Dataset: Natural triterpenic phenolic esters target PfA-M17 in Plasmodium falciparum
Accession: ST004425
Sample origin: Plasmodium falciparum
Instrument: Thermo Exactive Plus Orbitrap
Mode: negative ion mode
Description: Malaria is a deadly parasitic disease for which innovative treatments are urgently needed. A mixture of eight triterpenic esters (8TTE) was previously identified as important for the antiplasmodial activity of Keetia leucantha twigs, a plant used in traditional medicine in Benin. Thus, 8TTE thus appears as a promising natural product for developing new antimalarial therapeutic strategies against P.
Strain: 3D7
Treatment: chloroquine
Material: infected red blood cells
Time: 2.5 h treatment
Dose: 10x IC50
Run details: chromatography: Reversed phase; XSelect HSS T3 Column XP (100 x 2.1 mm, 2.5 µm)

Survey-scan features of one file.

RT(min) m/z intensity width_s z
1.05 145.098 7.6e5 9 -
1.07 305.012 5.3e5 3 -
1.08 223.014 8.3e5 13 -
1.09 141.013 3.7e6 3 -
1.11 223.014 9.4e5 9 -
1.14 141.029 9.4e5 3 -
1.14 305.029 8.0e5 13 -
1.14 141.005 7.9e5 3 -
1.17 223.014 1.2e6 3 1
1.18 201.025 2.4e6 7 -
1.18 223.024 1.4e6 11 -
1.18 305.031 1.0e6 10 -
1.18 381.004 5.7e5 24 1
1.19 463.007 9.3e5 23 -
1.19 732.014 8.5e5 14 1
1.21 797.039 9.6e5 23 1
1.21 764.024 5.6e5 11 -
1.22 145.097 1.6e6 10 1
1.22 227.100 1.4e6 8 1
1.22 141.029 1.1e6 5 -
1.23 140.971 1.3e6 7 -
1.23 389.029 1.2e6 14 -
1.23 141.026 8.3e5 6 -
1.24 715.036 3.4e6 17 1
1.24 568.008 2.0e6 11 1
1.24 141.020 1.6e6 8 -
1.24 223.013 1.3e6 9 -
1.24 305.013 9.1e5 8 -
1.24 772.011 6.5e5 13 -
1.24 251.050 5.9e5 19 -
1.24 731.010 4.2e6 14 -
1.24 127.001 6.7e5 9 -
1.25 140.778 8.9e5 5 -
1.25 516.949 6.2e5 8 -
1.26 418.973 5.4e6 9 1
1.26 336.970 4.6e6 8 1
1.26 500.976 4.6e6 8 1
1.26 582.978 4.4e6 10 1
1.26 664.981 3.2e6 10 1
1.26 169.048 2.0e6 15 1
1.26 746.984 2.0e6 13 1
1.26 598.952 9.1e5 7 -
1.26 680.955 6.5e5 9 1
1.26 762.958 5.5e5 10 1
1.27 650.011 1.4e6 12 -
1.27 254.967 9.7e5 8 1
1.27 569.001 7.1e5 11 -
1.29 266.061 2.2e6 3 -
1.29 141.021 1.5e6 6 -
1.29 348.064 1.4e6 3 -
1.29 430.067 9.2e5 3 1
1.29 141.029 8.5e5 3 -
1.29 320.033 6.7e5 3 -
1.29 141.034 6.4e5 3 -
1.29 364.038 5.7e5 3 -
1.29 400.070 5.4e5 3 -
1.30 102.056 4.9e6 3 1
1.30 213.049 4.3e6 3 1
1.30 200.053 4.0e6 2 -
1.30 173.104 3.8e6 3 1
1.30 156.027 3.3e6 3 1
1.30 483.099 2.9e6 2 -
1.30 309.067 1.9e6 2 -
1.30 201.025 1.8e6 6 -
1.30 255.107 1.6e6 4 1
1.30 252.046 1.6e6 2 -
1.30 318.067 1.4e6 3 1
1.30 417.070 1.2e6 2 -
1.30 268.041 1.2e6 3 -
1.30 334.049 1.1e6 3 -
1.30 499.073 9.3e5 2 -
1.30 295.051 9.0e5 3 -
1.30 391.070 8.6e5 2 -
1.30 238.030 7.6e5 3 -
1.30 350.043 7.0e5 2 -
1.30 282.056 6.5e5 2 -
1.30 416.051 5.9e5 2 -
1.30 581.076 5.8e5 2 -
1.31 321.079 5.3e6 2 1
1.31 335.067 3.3e6 3 1
1.31 89.024 2.7e6 5 -
1.31 119.035 2.7e6 3 -
1.31 263.096 2.4e6 2 1
1.31 165.077 1.5e6 3 -
1.31 113.035 1.5e6 2 -
1.31 222.014 8.5e5 2 -
1.31 414.142 8.0e5 2 -
1.31 403.082 7.5e5 2 -
1.31 212.053 6.9e5 2 -
1.31 217.002 5.6e5 3 -
1.31 261.058 5.3e5 2 -
1.32 334.125 3.3e6 2 -
1.32 311.109 2.8e6 2 1
1.32 161.045 2.7e6 3 1
1.32 348.120 2.2e6 2 -
1.32 405.141 2.1e6 2 1
1.32 180.059 1.9e6 5 -
1.32 254.087 1.9e6 2 -
1.32 364.115 1.8e6 2 -
1.32 113.024 1.7e6 3 -
1.32 282.118 1.6e6 2 -
1.32 143.034 1.6e6 2 1
1.32 378.130 1.5e6 2 -
1.32 127.051 1.3e6 5 -
1.32 101.024 1.2e6 5 -
1.32 155.001 1.1e6 5 -
1.32 391.126 1.1e6 2 -
1.32 310.113 8.3e5 5 -
1.32 513.144 8.1e5 3 1
1.32 334.104 7.3e5 2 -
1.32 579.173 6.6e5 2 -
1.32 205.082 6.4e5 3 -
1.32 175.072 6.2e5 3 -
1.32 128.035 6.1e5 6 -
1.32 214.048 6.1e5 6 -
1.33 130.050 4.5e6 6 1
1.33 369.144 4.2e6 5 1
1.33 392.160 3.5e6 2 1
1.33 333.078 1.8e6 3 1
1.34 238.088 2.6e6 8 -
1.34 735.268 7.4e5 5 1
1.35 713.287 1.5e6 4 1
1.35 215.103 9.4e5 6 1
1.35 185.092 7.3e5 3 1
1.36 104.035 2.2e6 3 -
1.36 658.254 1.5e6 7 1
1.36 146.065 1.1e6 3 -
1.36 419.169 7.5e5 7 1
1.37 378.109 5.3e6 11 1
1.37 89.024 2.8e6 4 -
1.37 161.045 2.6e6 13 -
1.37 236.992 7.9e5 5 1
1.37 616.207 6.6e5 7 1
1.38 237.095 3.4e6 6 1
1.38 119.035 2.7e6 5 -
1.38 113.024 1.6e6 11 1
1.38 477.175 8.2e5 9 1
1.38 131.034 6.6e5 15 -
1.38 359.118 5.6e5 10 1
1.39 118.051 4.3e6 3 -
1.39 104.035 1.8e6 9 -
1.39 149.045 5.5e5 13 -
1.41 114.056 3.0e6 2 -
1.41 143.034 1.5e6 2 -
1.41 422.142 1.2e6 12 1
1.41 600.219 5.8e5 9 -
1.42 320.074 2.6e6 12 -
1.42 130.051 2.4e6 3 -
1.42 421.160 1.1e6 10 -
1.42 130.062 7.3e5 5 -
1.42 328.127 6.6e5 12 -
1.44 119.035 2.5e6 8 -
1.44 458.180 5.7e5 8 1
1.45 131.046 3.7e6 9 -
1.45 323.077 1.4e6 13 -
1.45 297.121 8.7e5 7 1
1.46 387.143 6.8e5 6 1
1.46 272.090 6.5e5 16 -
1.47 215.032 7.2e5 13 1
1.47 203.103 5.6e5 7 1
1.48 118.051 2.5e6 5 -
1.49 237.086 1.2e6 4 -
1.50 294.119 2.5e6 8 1
1.51 156.990 1.7e6 6 -
1.51 217.119 1.5e6 7 1
1.51 400.091 5.6e5 14 -
1.52 196.058 6.3e5 12 1
1.53 154.062 1.1e6 5 -
1.57 321.079 6.1e5 12 1
1.58 324.082 9.1e5 9 1
1.59 222.014 1.4e6 9 -
1.60 116.071 3.8e6 2 -
1.60 497.185 7.0e5 6 1
1.65 296.134 5.5e6 6 1
1.66 299.137 1.8e6 6 1
1.66 376.151 1.3e6 6 1
1.68 211.001 1.4e6 9 1
1.68 271.022 1.0e6 10 1
1.69 214.048 9.7e5 8 1
1.69 337.135 9.0e5 6 1
1.72 128.071 3.1e6 2 -
1.72 280.077 2.4e6 9 1
1.73 87.045 5.6e6 3 -
1.73 362.080 8.6e5 8 1
1.76 142.020 1.8e6 9 -
1.78 210.074 3.5e6 6 1
1.78 292.077 9.9e5 6 1
1.80 116.928 1.2e6 16 -
1.82 187.108 8.6e5 7 1
1.83 156.990 3.9e6 8 1
1.83 387.025 1.2e6 15 1
1.84 305.022 3.9e6 17 1
1.85 238.993 9.4e5 19 1
1.85 96.969 6.3e5 29 -
1.85 401.096 5.9e5 17 1
1.85 169.048 5.3e5 21 1
1.86 116.928 1.3e6 4 -
1.86 320.996 1.1e6 16 1
1.87 173.092 1.5e6 7 1
1.88 168.066 2.4e6 3 -
1.89 156.990 3.9e6 5 -
1.90 116.928 1.3e6 2 -
1.93 179.055 1.1e6 9 -
1.95 142.020 1.4e6 19 -
1.97 148.043 2.3e6 2 1
1.98 409.098 2.1e6 16 1
1.99 96.969 7.0e5 8 -
2.00 150.039 8.9e5 2 -
2.02 500.235 6.2e5 6 1
2.03 174.956 7.1e5 31 -
2.05 297.094 1.5e6 5 1
2.05 312.049 1.2e6 10 1
2.05 328.106 1.0e6 6 1
2.06 253.086 3.5e6 4 1
2.06 319.076 3.4e6 5 1
2.06 116.928 1.6e6 3 -
2.06 246.020 7.8e5 8 1
2.08 149.046 3.1e6 8 -
2.09 87.045 5.6e6 7 -
2.09 132.012 1.6e6 4 1
2.09 214.015 5.4e5 4 1
2.10 244.129 7.3e5 10 1
2.13 156.990 2.5e6 4 -
2.16 149.046 8.6e5 4 -
2.18 119.035 6.1e5 19 -
2.19 156.990 2.8e6 7 -
2.33 142.020 9.7e5 15 -
2.36 174.956 8.2e5 21 -
2.38 217.002 1.2e6 24 1
2.41 87.045 5.3e6 2 -
2.42 119.035 5.9e5 5 -
2.43 156.990 2.3e6 11 -
2.43 333.048 1.2e6 5 1
2.44 203.067 2.1e6 8 -
2.47 87.045 5.5e6 4 -
2.48 130.087 4.2e6 2 1
2.48 96.969 8.4e5 27 -
2.50 116.928 1.7e6 4 -
2.50 219.061 6.8e5 3 -
2.52 174.956 1.0e6 8 -
2.52 294.093 6.9e5 4 1
2.53 260.088 1.3e6 6 1
2.54 130.084 1.7e6 3 1
2.54 217.082 1.4e6 7 1
2.54 228.064 7.3e5 7 -
2.56 233.077 1.7e6 6 1
2.57 174.956 1.2e6 3 -
2.57 310.150 6.2e5 10 1
2.58 87.045 5.6e6 6 -
2.58 299.137 6.6e5 5 1
2.58 342.127 5.6e5 6 1
2.59 261.181 4.3e6 5 1
2.59 116.928 2.1e6 7 -
2.59 226.074 1.3e6 6 1
2.59 436.239 6.6e5 7 1
2.60 219.061 2.0e6 6 1
2.62 141.016 4.8e6 3 -
2.64 253.085 4.2e6 4 1
2.64 203.067 2.5e6 5 1
2.64 246.072 2.2e6 7 -
2.64 231.134 1.4e6 5 1
2.64 156.990 7.7e5 2 -
2.67 87.045 5.1e6 2 -
2.67 219.061 3.7e6 7 1
2.67 294.093 5.7e5 8 -
2.71 150.041 4.3e6 2 1
2.71 156.990 1.1e6 6 -
2.71 217.002 9.3e5 6 1
2.71 223.019 8.8e5 4 -
2.73 150.041 5.5e6 3 1
2.75 128.035 6.9e5 2 -
2.75 281.136 5.8e5 5 1
2.77 226.075 1.1e6 11 1
2.77 96.969 7.8e5 2 -
2.77 119.035 5.4e5 16 -
2.78 261.181 3.9e6 5 1
2.78 299.121 2.6e6 5 1
2.78 102.056 8.1e5 3 -
2.79 181.069 2.7e6 3 -
2.79 333.142 8.7e5 5 1
2.80 130.097 9.5e5 2 1
2.80 247.093 7.0e5 7 1
2.80 130.045 5.5e5 2 -
2.80 130.076 5.4e5 3 -
2.81 116.928 4.1e6 6 -
2.81 311.160 2.6e6 5 1
2.81 102.056 1.6e6 2 -
2.81 349.101 1.4e6 6 1
2.81 130.075 6.7e5 3 -
2.81 96.969 6.3e5 3 -
2.82 130.090 1.4e6 4 -
2.82 383.121 6.2e5 4 1
2.82 130.046 6.1e5 3 -
2.82 130.098 5.7e5 2 1
2.83 116.928 3.5e6 5 -
2.83 119.035 6.6e5 5 1
2.83 260.088 6.5e5 7 1
2.84 361.139 1.4e6 5 1
2.84 146.093 8.2e5 5 -
2.84 174.956 8.0e5 4 -
2.84 96.969 5.6e5 2 -
2.85 102.056 2.2e6 2 -
2.85 337.062 7.8e5 14 -
2.86 130.090 8.9e5 3 -
2.87 141.017 1.3e6 6 -
2.87 146.032 1.0e6 3 1
2.87 331.054 8.3e5 16 -
2.88 102.056 2.5e6 3 -
2.88 145.997 1.2e6 3 1
2.88 180.063 6.8e5 6 -
2.90 102.056 2.3e6 2 -
2.91 233.077 6.3e5 10 1
2.92 174.956 9.0e5 55 -
2.93 245.970 1.4e6 10 -
2.93 119.035 5.9e5 6 -
2.93 228.048 5.9e5 17 1
2.93 145.794 5.5e5 5 -
2.94 134.047 5.9e5 4 1
2.96 102.056 3.4e6 6 -
2.96 141.017 9.8e5 4 -
2.97 183.970 6.5e5 24 -
2.98 129.038 1.1e6 2 -
2.98 244.022 9.8e5 33 -
2.98 145.794 6.4e5 3 -
3.00 135.031 4.2e6 3 -
3.03 128.037 5.6e5 7 -
3.04 294.101 2.0e6 15 1
3.07 135.031 5.6e6 9 1
3.07 119.035 6.4e5 9 -
3.08 102.056 5.1e6 2 -
3.08 230.085 3.4e6 11 1
3.10 116.928 2.3e6 15 -
3.10 398.117 9.1e5 15 1
3.11 102.056 4.4e6 5 -
3.13 119.035 6.1e5 7 1
3.13 146.030 5.4e5 7 -
3.14 147.043 1.0e6 2 1
3.14 146.037 6.1e5 3 -
3.15 87.045 4.4e6 3 -
3.16 146.032 7.8e5 3 -
3.16 146.064 5.3e5 6 -
3.17 102.056 2.4e6 2 -
3.17 228.048 7.7e5 4 -
3.18 146.058 6.9e5 5 -
3.19 148.049 2.3e6 3 -
3.19 116.928 2.0e6 3 -
3.20 87.045 4.3e6 3 -
3.23 116.928 2.3e6 3 -
3.24 102.056 9.8e5 2 -
3.27 168.027 9.4e5 7 -
3.29 228.048 2.3e6 17 1
3.31 87.045 4.4e6 4 -
3.31 130.087 1.7e6 4 1
3.32 168.027 9.7e5 10 1
3.32 237.091 5.6e5 31 -
3.33 160.935 6.7e5 27 -
3.33 289.114 6.0e5 11 1
3.34 96.969 5.7e5 8 -
3.36 373.208 4.3e6 8 1
3.37 412.219 5.3e5 6 1
3.38 116.928 2.0e6 5 -
3.39 141.017 4.2e6 7 -
3.39 132.030 7.3e5 2 -
3.40 87.045 4.9e6 7 -
3.43 155.001 6.2e5 14 -
3.44 141.017 5.0e6 4 1
3.44 116.928 2.1e6 4 -
3.44 156.990 6.3e5 11 1
3.45 87.045 4.5e6 2 1
3.45 130.087 1.4e6 4 -
3.45 217.002 1.4e6 16 1
3.45 96.969 6.6e5 10 -
3.47 87.045 4.8e6 7 1
3.48 116.928 2.1e6 9 -
3.48 88.040 8.9e5 3 -
3.50 133.033 3.1e6 4 -
3.50 301.064 8.1e5 8 1
3.51 137.040 1.5e6 4 -
3.53 214.033 1.9e6 16 -
3.53 132.027 6.6e5 3 -
3.56 88.040 3.9e6 6 -
3.57 87.045 4.0e6 2 -
3.57 115.003 1.9e6 5 -
3.58 114.019 8.1e5 5 -
3.59 137.040 3.4e6 6 -
3.59 130.087 6.5e5 6 -
3.60 250.092 8.3e5 13 -
3.64 87.045 4.2e6 3 -
3.65 88.040 4.0e6 3 -
3.65 231.955 6.6e5 3 -
3.70 88.040 5.1e6 5 -
3.70 87.045 4.6e6 3 1
3.70 116.928 1.6e6 6 -
3.70 171.040 5.9e5 3 -
3.71 146.045 2.8e6 4 -
3.72 132.040 5.9e5 3 -
3.72 189.051 5.3e5 5 -
3.73 87.045 4.2e6 3 -
3.73 132.071 6.4e5 3 1
3.74 131.988 6.3e5 3 -
